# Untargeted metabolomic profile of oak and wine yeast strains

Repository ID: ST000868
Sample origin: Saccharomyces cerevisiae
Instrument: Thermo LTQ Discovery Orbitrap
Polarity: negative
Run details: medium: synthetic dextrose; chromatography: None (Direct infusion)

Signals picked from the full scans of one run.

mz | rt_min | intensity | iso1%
655.263 | 0.27 | 3.6e5 | 83
359.119 | 0.27 | 2.4e5 | -
163.834 | 0.27 | 8.8e4 | -
131.035 | 0.27 | 5.2e4 | -
217.012 | 0.28 | 1.0e5 | -
158.970 | 0.28 | 9.1e4 | -
352.935 | 0.28 | 8.5e4 | -
163.933 | 0.28 | 7.3e4 | -
72.860 | 0.28 | 6.4e4 | -
232.902 | 0.28 | 5.9e4 | -
532.998 | 0.28 | 5.8e4 | -
183.018 | 0.28 | 5.6e4 | -
170.971 | 0.28 | 5.0e4 | -
190.882 | 0.28 | 4.2e4 | -
270.848 | 0.28 | 3.8e4 | -
232.929 | 0.28 | 3.4e4 | -
234.873 | 0.28 | 3.3e4 | -
367.105 | 0.29 | 2.0e5 | -
656.010 | 0.29 | 1.5e5 | -
655.559 | 0.30 | 3.6e5 | -
655.781 | 0.30 | 2.8e5 | -
655.871 | 0.30 | 2.2e5 | -
163.924 | 0.30 | 5.5e4 | -
73.030 | 0.30 | 3.7e4 | -
93.035 | 0.30 | 3.4e4 | -
72.824 | 0.30 | 9.6e4 | -
655.348 | 0.31 | 3.2e5 | -
655.121 | 0.31 | 1.8e5 | -
163.880 | 0.31 | 8.8e4 | -
654.721 | 0.31 | 8.6e4 | -
699.717 | 0.31 | 3.7e4 | -
326.630 | 0.31 | 3.6e4 | -
655.232 | 0.32 | 3.9e5 | -
655.686 | 0.32 | 1.3e5 | -
72.814 | 0.32 | 6.4e4 | -
261.002 | 0.32 | 4.1e4 | -
655.249 | 0.33 | 2.0e5 | -
163.765 | 0.33 | 8.4e4 | -
326.620 | 0.33 | 7.2e4 | -
163.794 | 0.33 | 6.9e4 | -
72.816 | 0.33 | 6.6e4 | -
72.820 | 0.33 | 5.5e4 | -
655.912 | 0.33 | 4.8e4 | -
485.914 | 0.33 | 4.6e4 | -
654.987 | 0.34 | 1.5e5 | -
163.798 | 0.34 | 8.4e4 | -
272.828 | 0.34 | 5.8e4 | -
81.648 | 0.34 | 2.9e4 | -
655.295 | 0.34 | 4.6e5 | -
655.179 | 0.34 | 4.2e5 | -
157.064 | 0.34 | 1.6e5 | -
163.845 | 0.34 | 1.0e5 | -
72.795 | 0.34 | 7.3e4 | -
163.919 | 0.35 | 5.0e4 | -
72.798 | 0.35 | 4.2e4 | -
655.845 | 0.36 | 8.8e4 | -
163.848 | 0.36 | 8.4e4 | -
72.804 | 0.36 | 6.4e4 | -
654.873 | 0.36 | 5.7e4 | -
321.212 | 0.36 | 2.9e4 | -
163.871 | 0.37 | 9.3e4 | -
163.812 | 0.37 | 8.3e4 | -
163.841 | 0.37 | 6.0e4 | -
366.109 | 0.37 | 4.8e4 | -
655.421 | 0.38 | 4.2e5 | -
655.144 | 0.38 | 2.2e5 | -
326.570 | 0.38 | 1.3e5 | -
163.875 | 0.38 | 8.7e4 | -
72.828 | 0.38 | 7.0e4 | -
655.121 | 0.38 | 4.0e5 | 71
655.058 | 0.38 | 3.8e5 | -
163.779 | 0.38 | 8.2e4 | -
72.791 | 0.38 | 5.6e4 | -
72.776 | 0.38 | 5.1e4 | -
163.829 | 0.38 | 5.0e4 | -
272.837 | 0.38 | 4.8e4 | -
72.775 | 0.38 | 4.7e4 | -
72.780 | 0.38 | 4.6e4 | -
236.056 | 0.38 | 4.4e4 | -
320.844 | 0.38 | 4.1e4 | -
699.718 | 0.38 | 4.0e4 | -
163.715 | 0.38 | 3.9e4 | -
326.588 | 0.39 | 1.9e5 | -
336.817 | 0.39 | 9.5e4 | -
163.786 | 0.39 | 8.6e4 | -
196.963 | 0.39 | 7.1e4 | -
154.916 | 0.39 | 5.1e4 | -
190.892 | 0.39 | 4.0e4 | -
654.615 | 0.40 | 1.1e5 | -
163.755 | 0.40 | 8.4e4 | -
160.950 | 0.40 | 7.0e4 | -
163.735 | 0.40 | 6.6e4 | -
72.786 | 0.40 | 6.3e4 | -
163.769 | 0.40 | 6.1e4 | -
83.014 | 0.40 | 3.3e4 | -
655.069 | 0.41 | 3.3e5 | -
220.887 | 0.41 | 1.1e5 | -
163.774 | 0.41 | 8.2e4 | -
116.960 | 0.41 | 7.8e4 | -
163.725 | 0.41 | 7.7e4 | -
205.035 | 0.41 | 6.6e4 | -
72.791 | 0.41 | 5.9e4 | -
238.859 | 0.41 | 5.5e4 | -
72.772 | 0.41 | 5.1e4 | -
72.768 | 0.41 | 4.7e4 | -
292.827 | 0.41 | 4.7e4 | -
72.766 | 0.41 | 4.5e4 | -
190.883 | 0.41 | 3.6e4 | -
236.861 | 0.42 | 2.7e5 | -
655.270 | 0.42 | 2.3e5 | -
159.007 | 0.42 | 1.8e5 | -
198.905 | 0.42 | 1.5e5 | -
115.017 | 0.42 | 1.4e5 | -
163.758 | 0.42 | 1.2e5 | -
654.645 | 0.42 | 7.7e4 | -
72.795 | 0.42 | 6.6e4 | -
72.786 | 0.42 | 5.2e4 | -
72.769 | 0.42 | 4.5e4 | -
182.932 | 0.42 | 3.6e4 | -
72.747 | 0.42 | 2.8e4 | -
72.760 | 0.42 | 2.7e4 | -
655.534 | 0.43 | 2.4e5 | -
655.546 | 0.43 | 2.4e5 | -
655.742 | 0.43 | 1.5e5 | -
163.853 | 0.43 | 1.1e5 | -
655.831 | 0.43 | 8.0e4 | -
72.835 | 0.43 | 7.1e4 | -
72.853 | 0.43 | 5.1e4 | -
163.818 | 0.44 | 1.0e5 | -
163.815 | 0.44 | 6.7e4 | -
655.985 | 0.44 | 4.7e4 | -
655.351 | 0.45 | 4.3e5 | -
326.577 | 0.45 | 2.1e5 | -
163.838 | 0.45 | 1.2e5 | -
163.872 | 0.45 | 7.8e4 | -
72.817 | 0.45 | 7.8e4 | -
654.567 | 0.46 | 8.7e4 | -
163.731 | 0.46 | 5.2e4 | -
91.040 | 0.46 | 4.6e4 | -
180.988 | 0.46 | 4.4e4 | -
655.104 | 0.46 | 3.4e5 | -
654.977 | 0.46 | 1.6e5 | -
654.949 | 0.46 | 1.6e5 | -
326.602 | 0.46 | 1.5e5 | -
72.823 | 0.46 | 7.6e4 | -
655.260 | 0.47 | 4.2e5 | -
163.803 | 0.47 | 9.5e4 | -
72.799 | 0.47 | 6.2e4 | -
115.077 | 0.47 | 4.4e4 | -
485.906 | 0.47 | 4.1e4 | -
655.008 | 0.48 | 2.4e5 | -
72.780 | 0.48 | 7.5e4 | -
163.761 | 0.48 | 7.4e4 | -
72.779 | 0.48 | 6.3e4 | -
655.683 | 0.49 | 4.4e5 | -
655.620 | 0.49 | 3.6e5 | -
656.075 | 0.49 | 1.0e5 | -
163.921 | 0.49 | 7.9e4 | -
163.913 | 0.49 | 7.8e4 | -
163.931 | 0.49 | 4.7e4 | -
73.030 | 0.49 | 4.4e4 | -
72.873 | 0.49 | 4.1e4 | -
196.390 | 0.49 | 2.6e4 | -
655.773 | 0.50 | 1.2e5 | -
72.852 | 0.50 | 5.5e4 | -
655.377 | 0.51 | 4.0e5 | -
655.480 | 0.51 | 3.5e5 | -
654.761 | 0.51 | 7.9e4 | -
72.829 | 0.51 | 7.0e4 | -
72.783 | 0.51 | 6.1e4 | -
93.035 | 0.51 | 3.8e4 | -
72.791 | 0.51 | 2.6e4 | -
654.930 | 0.51 | 2.7e5 | 41
654.717 | 0.51 | 1.1e5 | -
163.826 | 0.51 | 9.1e4 | -
163.782 | 0.51 | 8.4e4 | -
195.660 | 0.52 | 5.2e4 | -
163.868 | 0.53 | 9.7e4 | -
163.956 | 0.53 | 4.0e4 | -
164.010 | 0.53 | 3.0e4 | -
655.643 | 0.54 | 4.2e5 | -
163.906 | 0.54 | 1.1e5 | -
326.561 | 0.54 | 9.9e4 | -
163.922 | 0.54 | 9.2e4 | -
163.943 | 0.54 | 8.3e4 | -
72.858 | 0.54 | 4.3e4 | -
699.690 | 0.54 | 4.1e4 | -
655.551 | 0.55 | 3.2e5 | -
326.578 | 0.55 | 2.2e5 | -
655.879 | 0.55 | 1.2e5 | -
163.937 | 0.55 | 1.2e5 | -
163.926 | 0.55 | 7.7e4 | -
163.951 | 0.55 | 7.3e4 | -
163.966 | 0.55 | 6.9e4 | -
72.853 | 0.55 | 6.8e4 | -
72.866 | 0.55 | 5.5e4 | -
72.864 | 0.55 | 4.4e4 | -
72.880 | 0.55 | 2.7e4 | -
163.891 | 0.55 | 8.7e4 | -
131.083 | 0.55 | 3.0e4 | -
655.513 | 0.56 | 4.8e5 | -
655.400 | 0.56 | 3.8e5 | -
655.289 | 0.57 | 3.8e5 | -
655.195 | 0.57 | 2.4e5 | -
163.857 | 0.57 | 1.0e5 | -
163.808 | 0.57 | 9.3e4 | -
654.804 | 0.57 | 9.1e4 | -
163.785 | 0.57 | 5.9e4 | -
656.042 | 0.57 | 5.5e4 | -
87.009 | 0.57 | 4.4e4 | -
163.767 | 0.57 | 3.8e4 | -
119.108 | 0.57 | 3.3e4 | -
196.533 | 0.57 | 2.1e4 | -
326.569 | 0.58 | 1.9e5 | -
163.899 | 0.58 | 1.2e5 | -
326.553 | 0.58 | 6.3e4 | -
81.643 | 0.58 | 2.6e4 | -
655.230 | 0.59 | 2.9e5 | -
655.022 | 0.59 | 1.2e5 | -
655.792 | 0.59 | 1.1e5 | -
195.668 | 0.59 | 6.4e4 | -
72.839 | 0.59 | 6.2e4 | -
655.830 | 0.59 | 4.7e5 | -
655.718 | 0.59 | 4.2e5 | -
655.668 | 0.59 | 2.9e5 | -
656.097 | 0.59 | 8.2e4 | -
72.859 | 0.59 | 8.1e4 | -
163.944 | 0.59 | 7.2e4 | -
72.869 | 0.59 | 5.7e4 | -
72.883 | 0.59 | 5.0e4 | -
327.302 | 0.59 | 4.6e4 | -
337.206 | 0.59 | 3.7e4 | -
163.884 | 0.60 | 1.1e5 | -
163.931 | 0.60 | 6.5e4 | -
163.916 | 0.60 | 5.8e4 | -
655.528 | 0.61 | 3.6e5 | -
72.854 | 0.61 | 5.0e4 | -
73.030 | 0.61 | 3.3e4 | -
326.628 | 0.61 | 3.2e4 | -
163.761 | 0.61 | 2.9e4 | -
655.146 | 0.62 | 2.8e5 | 14
326.593 | 0.62 | 1.5e5 | -
163.855 | 0.62 | 1.0e5 | -
326.605 | 0.62 | 9.8e4 | -
655.051 | 0.62 | 9.0e4 | -
163.791 | 0.62 | 5.3e4 | -
72.799 | 0.62 | 5.3e4 | -
163.778 | 0.62 | 3.7e4 | -
163.781 | 0.62 | 3.4e4 | -
655.337 | 0.63 | 2.5e5 | -
163.810 | 0.63 | 9.2e4 | -
654.938 | 0.63 | 7.7e4 | -
163.837 | 0.63 | 7.6e4 | -
163.834 | 0.63 | 7.4e4 | -
655.110 | 0.63 | 2.5e5 | -
326.599 | 0.63 | 1.7e5 | -
655.364 | 0.64 | 6.7e5 | -
59.050 | 0.64 | 2.6e5 | -
163.851 | 0.64 | 9.2e4 | -
72.822 | 0.64 | 6.3e4 | -
655.464 | 0.65 | 3.7e5 | -
655.092 | 0.65 | 2.1e5 | -
163.796 | 0.65 | 7.7e4 | -
655.588 | 0.66 | 3.8e5 | -
326.574 | 0.66 | 2.3e5 | -
163.886 | 0.66 | 8.9e4 | -
163.938 | 0.66 | 7.6e4 | -
163.952 | 0.66 | 7.5e4 | -
679.618 | 0.66 | 6.2e4 | -
655.839 | 0.67 | 2.5e5 | -
655.813 | 0.67 | 2.2e5 | -
163.896 | 0.67 | 1.0e5 | -
72.847 | 0.67 | 7.0e4 | -
72.845 | 0.67 | 5.6e4 | -
326.549 | 0.67 | 5.5e4 | -
72.873 | 0.67 | 4.7e4 | -
72.865 | 0.67 | 4.6e4 | -
655.886 | 0.67 | 3.8e5 | -
655.969 | 0.67 | 2.8e5 | -
72.885 | 0.67 | 5.0e4 | -
72.868 | 0.67 | 4.6e4 | -
699.660 | 0.67 | 4.2e4 | -
655.993 | 0.68 | 1.6e5 | -
656.135 | 0.68 | 1.5e5 | -
72.870 | 0.68 | 4.8e4 | -
72.858 | 0.68 | 4.0e4 | -
72.860 | 0.68 | 3.6e4 | -
163.917 | 0.69 | 7.2e4 | -
72.849 | 0.69 | 4.5e4 | -
72.853 | 0.69 | 3.5e4 | -
655.462 | 0.71 | 4.8e5 | -
59.050 | 0.71 | 2.3e5 | -
59.014 | 0.71 | 3.8e4 | -
655.225 | 0.72 | 4.0e5 | -
163.813 | 0.74 | 1.4e5 | -
